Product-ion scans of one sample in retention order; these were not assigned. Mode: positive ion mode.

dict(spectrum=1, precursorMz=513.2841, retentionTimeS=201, mz_values=[70.0120, 86.0469, 101.0264, 120.0397, 171.1176, 181.0674, 199.1170, 217.1071, 227.0799, 245.0925, 246.0975, 342.1685, 358.1998, 427.2606, 455.2588, 456.2632, 472.2834, 486.2664], intensity_values=[12, 6, 6, 18, 26, 6, 12, 7, 11, 100, 6, 25, 10, 10, 30, 10, 17, 6])

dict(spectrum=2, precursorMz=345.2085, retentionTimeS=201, mz_values=[70.0116, 86.0481, 110.0284, 120.0407, 129.0632, 138.0291, 157.0724, 169.0759, 178.1037, 183.1200, 206.1031, 211.1201, 214.1042, 223.1309, 224.1337, 229.1315, 251.1294, 252.1324], intensity_values=[37, 11, 100, 8, 12, 10, 8, 10, 22, 12, 8, 8, 26, 94, 12, 57, 77, 11])

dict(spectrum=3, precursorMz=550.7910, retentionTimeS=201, mz_values=[70.0115, 120.0393, 136.0383, 155.0470, 183.1208, 213.0602, 217.1107, 229.1315, 230.0901, 231.0903, 235.1213, 244.1078, 245.1057, 252.1159, 263.1202, 337.2097, 338.2108, 365.2105], intensity_values=[13, 12, 22, 10, 18, 13, 19, 22, 100, 18, 13, 10, 16, 17, 13, 41, 11, 20])

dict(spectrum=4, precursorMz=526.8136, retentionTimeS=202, mz_values=[70.0117, 86.0477, 143.0816, 155.0475, 169.1014, 171.0808, 183.1191, 229.1311, 230.1343, 240.1365, 313.6777, 342.1902, 376.2080, 398.7351, 410.2423, 441.7567, 442.2581, 523.3313], intensity_values=[14, 12, 4, 6, 5, 5, 5, 100, 14, 3, 4, 5, 4, 5, 5, 10, 5, 5])

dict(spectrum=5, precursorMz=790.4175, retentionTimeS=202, mz_values=[120.0400, 136.0385, 155.0464, 217.1057, 229.1313, 230.1343, 233.1052, 245.1055, 261.1028, 286.1586, 383.2185, 384.2231, 408.1838, 505.2399, 530.2943, 562.2666, 627.3511, 790.4196], intensity_values=[10, 10, 11, 5, 57, 6, 16, 10, 21, 30, 100, 24, 10, 7, 18, 4, 7, 77])

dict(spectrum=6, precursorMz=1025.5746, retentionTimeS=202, mz_values=[120.0405, 213.0989, 229.1289, 296.1799, 342.1690, 373.1608, 455.2596, 583.3245, 584.3257, 653.4045, 682.3915, 683.3890, 781.4671, 782.4731, 827.4361, 828.4362, 829.4444, 1025.5763], intensity_values=[8, 14, 10, 6, 10, 8, 10, 42, 13, 10, 26, 10, 43, 14, 100, 45, 11, 69])

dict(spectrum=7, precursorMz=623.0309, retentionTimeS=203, mz_values=[70.0114, 116.0284, 217.0574, 289.9268, 331.9393, 351.9478, 393.9617, 413.9668, 415.9624, 455.9800, 457.9738, 475.9869, 477.9828, 540.0024, 541.0060, 558.0153, 559.0154, 623.0328], intensity_values=[3, 4, 4, 4, 6, 5, 14, 9, 9, 11, 3, 13, 23, 67, 8, 22, 4, 100])

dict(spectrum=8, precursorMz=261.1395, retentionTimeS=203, mz_values=[86.0468, 98.9290, 99.9324, 103.0095, 105.0255, 112.9919, 116.9442, 120.0398, 121.0416, 132.0407, 134.9575, 148.0417, 152.9730, 156.9922, 158.9652, 188.1135, 189.1175, 200.9900], intensity_values=[14, 68, 7, 14, 8, 11, 47, 100, 11, 6, 29, 6, 20, 7, 5, 36, 9, 12])

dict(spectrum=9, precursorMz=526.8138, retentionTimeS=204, mz_values=[70.0113, 86.0476, 143.0809, 155.0484, 169.1019, 171.0818, 183.1199, 229.1311, 230.1359, 240.1354, 313.6758, 342.1925, 376.2077, 398.7399, 441.7575, 442.2639, 523.3308, 526.8129], intensity_values=[12, 14, 4, 6, 5, 5, 5, 100, 12, 5, 6, 3, 4, 5, 7, 5, 6, 3])

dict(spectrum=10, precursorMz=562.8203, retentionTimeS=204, mz_values=[70.0114, 171.1177, 199.0803, 199.1166, 227.0785, 229.0945, 245.1048, 292.1487, 326.1572, 342.1682, 344.1692, 345.1723, 427.2626, 455.2586, 456.2627, 472.2863, 486.2657, 555.3272], intensity_values=[18, 80, 46, 32, 64, 22, 27, 24, 22, 41, 100, 20, 20, 62, 20, 35, 16, 22])

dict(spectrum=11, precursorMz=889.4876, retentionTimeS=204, mz_values=[217.1083, 229.1312, 235.1219, 245.1068, 263.1190, 286.1586, 360.1800, 383.2189, 384.2216, 385.2233, 399.1941, 507.2570, 530.2938, 627.3505, 628.3536, 629.3541, 790.4176, 889.4890], intensity_values=[8, 22, 4, 10, 10, 10, 9, 100, 22, 3, 6, 3, 5, 40, 15, 3, 4, 23])

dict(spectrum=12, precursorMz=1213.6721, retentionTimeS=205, mz_values=[230.0903, 337.2083, 365.2060, 366.2110, 440.2430, 594.3247, 595.3246, 596.3285, 609.3360, 610.3428, 620.3446, 838.4504, 839.4536, 984.5624, 985.5672, 1001.5185, 1002.5166, 1213.6726], intensity_values=[9, 13, 24, 5, 5, 100, 29, 6, 12, 5, 5, 35, 16, 16, 11, 10, 4, 63])

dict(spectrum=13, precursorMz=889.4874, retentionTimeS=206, mz_values=[155.0471, 217.1081, 229.1309, 235.1211, 245.1067, 263.1193, 286.1584, 360.1803, 383.2186, 384.2216, 399.1933, 507.2575, 530.2938, 627.3504, 628.3535, 629.3561, 790.4176, 889.4890], intensity_values=[4, 8, 24, 4, 10, 10, 10, 8, 100, 21, 5, 3, 5, 38, 16, 3, 4, 23])

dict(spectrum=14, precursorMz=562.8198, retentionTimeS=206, mz_values=[70.0117, 171.1176, 199.0804, 199.1171, 217.1091, 227.0793, 229.0949, 245.1054, 292.1486, 326.1568, 342.1684, 344.1693, 345.1730, 427.2625, 455.2590, 456.2629, 472.2863, 555.3271], intensity_values=[19, 79, 51, 30, 17, 70, 23, 25, 20, 19, 48, 100, 20, 22, 56, 19, 31, 18])

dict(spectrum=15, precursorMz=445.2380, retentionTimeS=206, mz_values=[70.0114, 72.0272, 127.0463, 136.0379, 137.0421, 155.0471, 173.0980, 217.1083, 229.1311, 230.1346, 235.1212, 245.1067, 246.1108, 263.1186, 286.1581, 383.2187, 384.2213, 399.1932], intensity_values=[22, 10, 8, 100, 10, 31, 8, 42, 76, 9, 42, 40, 8, 14, 25, 35, 11, 24])

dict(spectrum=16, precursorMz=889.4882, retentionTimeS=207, mz_values=[155.0475, 217.1085, 229.1310, 230.1339, 235.1217, 245.1063, 263.1190, 286.1588, 360.1796, 383.2187, 384.2214, 399.1932, 507.2565, 530.2941, 627.3499, 628.3531, 790.4158, 889.4893], intensity_values=[4, 10, 26, 4, 5, 11, 10, 12, 10, 100, 22, 7, 3, 6, 38, 14, 3, 22])

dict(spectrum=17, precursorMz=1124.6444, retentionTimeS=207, mz_values=[342.1682, 344.1697, 454.2219, 455.2599, 472.2362, 583.3224, 584.3242, 585.3270, 653.4019, 654.4039, 682.3930, 781.4643, 782.4685, 783.4693, 926.5052, 927.5075, 928.5099, 1124.6439], intensity_values=[9, 10, 4, 12, 9, 38, 13, 5, 10, 4, 4, 55, 23, 6, 100, 52, 15, 58])

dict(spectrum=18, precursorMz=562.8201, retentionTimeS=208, mz_values=[70.0112, 118.0444, 120.0400, 171.1178, 199.0803, 199.1162, 217.1080, 227.0791, 229.0946, 245.1045, 292.1512, 342.1679, 344.1688, 358.1991, 455.2590, 456.2620, 472.2846, 555.3264], intensity_values=[28, 24, 25, 84, 47, 36, 27, 64, 27, 29, 23, 44, 100, 21, 70, 25, 33, 27])

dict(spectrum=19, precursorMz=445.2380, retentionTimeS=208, mz_values=[70.0108, 72.0290, 110.0284, 136.0378, 137.0401, 155.0476, 173.0968, 217.1096, 229.1311, 230.1332, 235.1213, 245.1066, 286.1593, 302.1321, 383.2205, 399.1934, 400.1989, 441.2077], intensity_values=[20, 9, 10, 100, 11, 34, 11, 43, 70, 8, 41, 40, 26, 9, 39, 23, 10, 9])

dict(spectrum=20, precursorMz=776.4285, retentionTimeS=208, mz_values=[197.1022, 229.1304, 230.0901, 245.0924, 246.0951, 296.1806, 331.1476, 342.1675, 455.2615, 496.3053, 527.2732, 583.3229, 584.3267, 626.3548, 707.4062, 708.4099, 725.4221, 726.4298], intensity_values=[7, 7, 24, 100, 9, 12, 13, 7, 8, 6, 8, 30, 13, 11, 13, 6, 26, 7])

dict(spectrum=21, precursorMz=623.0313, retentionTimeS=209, mz_values=[169.1029, 289.9234, 331.9398, 351.9468, 393.9612, 413.9678, 415.9626, 455.9799, 457.9771, 475.9879, 477.9829, 540.0038, 541.0067, 558.0132, 623.0320], intensity_values=[4, 6, 9, 7, 14, 12, 10, 15, 5, 16, 36, 96, 10, 28, 100])

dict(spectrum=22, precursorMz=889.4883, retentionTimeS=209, mz_values=[155.0478, 217.1086, 229.1311, 230.1349, 235.1205, 245.1066, 263.1182, 286.1578, 360.1795, 383.2186, 384.2223, 399.1954, 530.2950, 627.3501, 628.3539, 629.3580, 790.4166, 889.4890], intensity_values=[4, 8, 27, 4, 5, 11, 10, 10, 9, 100, 21, 6, 6, 35, 12, 3, 3, 16])

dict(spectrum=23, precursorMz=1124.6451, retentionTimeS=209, mz_values=[342.1673, 344.1687, 454.2223, 455.2590, 472.2380, 472.2864, 583.3246, 584.3234, 585.3251, 653.4028, 654.4093, 682.3951, 781.4658, 782.4709, 926.5059, 927.5075, 928.5115, 1124.6439], intensity_values=[10, 10, 5, 10, 11, 6, 41, 14, 5, 12, 6, 5, 49, 21, 100, 49, 12, 44])

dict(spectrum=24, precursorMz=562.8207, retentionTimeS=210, mz_values=[70.0113, 120.0409, 171.1186, 199.0790, 199.1166, 227.0780, 229.0974, 229.1311, 245.1035, 292.1511, 326.1574, 342.1683, 344.1699, 427.2626, 449.2307, 450.2368, 455.2578, 472.2878], intensity_values=[24, 23, 65, 45, 44, 56, 27, 30, 32, 28, 36, 38, 82, 23, 100, 27, 66, 30])

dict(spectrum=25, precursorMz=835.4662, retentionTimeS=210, mz_values=[136.0379, 169.1001, 181.0670, 197.1006, 229.1311, 264.1158, 275.0855, 292.1111, 404.1422, 421.1643, 422.1660, 518.2227, 617.2916, 624.8802, 625.3819, 730.3785, 787.4036, 835.4673], intensity_values=[56, 22, 33, 20, 90, 13, 17, 100, 12, 79, 14, 14, 15, 36, 23, 16, 13, 38])

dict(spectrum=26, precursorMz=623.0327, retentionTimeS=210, mz_values=[331.9398, 351.9463, 353.9433, 373.9548, 393.9608, 413.9694, 415.9622, 455.9817, 457.9752, 475.9860, 477.9843, 540.0035, 541.0068, 558.0137, 623.0325], intensity_values=[7, 7, 4, 4, 17, 11, 9, 12, 4, 16, 31, 78, 9, 28, 100])

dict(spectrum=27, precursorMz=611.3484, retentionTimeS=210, mz_values=[70.0115, 86.0472, 120.0398, 169.1012, 197.1016, 229.1301, 245.0916, 246.0946, 296.1802, 342.1676, 395.2588, 455.2592, 456.2621, 480.2422, 492.3167, 553.2672, 553.7648, 583.3235], intensity_values=[17, 13, 12, 10, 22, 12, 100, 26, 22, 16, 12, 20, 9, 9, 8, 34, 26, 23])

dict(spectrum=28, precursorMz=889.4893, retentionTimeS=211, mz_values=[155.0481, 217.1076, 229.1313, 230.1340, 235.1196, 244.1072, 245.1063, 263.1182, 286.1575, 360.1797, 383.2193, 384.2205, 399.1945, 530.2952, 627.3509, 628.3529, 790.4203, 889.4858], intensity_values=[5, 10, 26, 6, 3, 3, 14, 13, 11, 11, 100, 21, 6, 5, 35, 17, 5, 16])

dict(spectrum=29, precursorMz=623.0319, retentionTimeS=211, mz_values=[289.9247, 331.9406, 351.9478, 353.9443, 393.9614, 413.9685, 415.9631, 455.9801, 457.9766, 475.9891, 477.9837, 478.9855, 540.0024, 541.0048, 558.0143, 623.0319], intensity_values=[5, 9, 7, 4, 14, 11, 12, 18, 6, 19, 33, 4, 85, 9, 26, 100])

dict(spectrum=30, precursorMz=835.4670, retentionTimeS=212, mz_values=[136.0388, 169.1008, 181.0677, 197.1041, 229.1311, 230.0864, 275.0865, 292.1131, 293.1141, 421.1639, 422.1618, 617.3026, 624.8786, 625.3817, 625.8729, 689.3979, 730.3768, 835.4664], intensity_values=[35, 23, 30, 17, 94, 13, 14, 88, 17, 100, 17, 18, 28, 27, 16, 15, 30, 42])

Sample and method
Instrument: impact HD
Treatment: coffee extract
Setting: anaerobic
Time: 48 h
Run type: medium control
Medium: diluted BHI
Extract: 50% methanol-water
Dataset: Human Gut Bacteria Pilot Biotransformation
